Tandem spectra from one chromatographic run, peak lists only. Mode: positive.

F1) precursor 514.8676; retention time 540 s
[263.1339,232]
[265.1531,519]
[309.1202,502]
[341.1047,210]
[478.2594,194]
[485.3031,328]
[495.2848,633]
[496.3145,778]
[497.2538,999]
[498.2516,468]

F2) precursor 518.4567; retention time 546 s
[184.0521,999]
[185.0163,41]
[400.9838,21]
[475.2209,37]
[500.2788,834]
[501.2315,297]
[502.3044,33]

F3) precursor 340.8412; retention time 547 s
[155.1516,54]
[187.2141,140]
[200.1631,999]
[201.2117,179]
[268.2413,90]
[271.2097,55]
[287.1156,65]
[320.9629,51]
[322.1661,77]
[333.2407,53]

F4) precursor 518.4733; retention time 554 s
[184.0680,346]
[497.3740,23]
[498.3001,25]
[499.2855,31]
[500.2560,999]
[501.2498,310]
[502.2731,37]

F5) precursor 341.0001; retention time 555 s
[155.0778,76]
[170.1780,78]
[186.2191,999]
[200.1352,150]
[201.0841,79]
[296.3038,85]
[321.2553,230]
[323.2637,134]
[324.0352,60]
[324.2838,95]

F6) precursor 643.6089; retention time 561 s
[288.0429,136]
[306.0967,122]
[338.2090,48]
[425.2306,58]
[494.2894,42]
[599.2736,287]
[600.2710,83]
[625.2219,999]
[626.2271,369]
[627.2095,48]

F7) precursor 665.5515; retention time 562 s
[360.1706,111]
[437.2780,76]
[443.1777,106]
[504.2327,93]
[516.2667,253]
[517.2770,89]
[534.2491,999]
[535.2415,368]
[560.2579,150]
[621.2679,141]

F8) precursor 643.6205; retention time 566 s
[288.0837,150]
[289.1130,42]
[306.1013,117]
[338.2239,55]
[494.1969,39]
[599.2921,298]
[600.2122,62]
[625.2613,999]
[626.2086,287]
[627.2525,47]

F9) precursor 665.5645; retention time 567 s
[328.0315,80]
[360.2545,152]
[504.2475,116]
[516.2657,263]
[517.2994,108]
[534.2746,999]
[535.2777,318]
[560.2078,140]
[621.2076,153]
[637.2921,88]

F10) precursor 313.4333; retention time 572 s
[171.0983,184]
[211.1705,204]
[225.1146,173]
[227.1550,553]
[228.1162,313]
[231.1936,167]
[253.1815,296]
[267.1732,999]
[277.1309,171]
[295.1817,544]

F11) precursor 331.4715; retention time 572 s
[225.1324,37]
[227.1435,96]
[228.1688,38]
[267.1693,183]
[277.1600,35]
[285.1848,37]
[295.1942,157]
[296.2230,35]
[313.1661,999]
[314.1671,234]

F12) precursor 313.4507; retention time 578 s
[171.1127,143]
[211.1023,181]
[213.1350,169]
[227.1522,448]
[228.1778,352]
[253.1394,341]
[257.1049,220]
[267.1679,999]
[277.1248,217]
[295.1337,538]

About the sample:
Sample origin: Fungi
Instrument: amaZon X
Preparation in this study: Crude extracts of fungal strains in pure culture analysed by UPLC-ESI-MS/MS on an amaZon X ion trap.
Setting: root endosphere isolate
Material: crude extract of pure fungal culture
Method: UPLC-ESI-MS/MS, amaZon X
Dataset: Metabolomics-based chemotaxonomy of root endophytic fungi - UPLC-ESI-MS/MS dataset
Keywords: Endophytes, Fungi
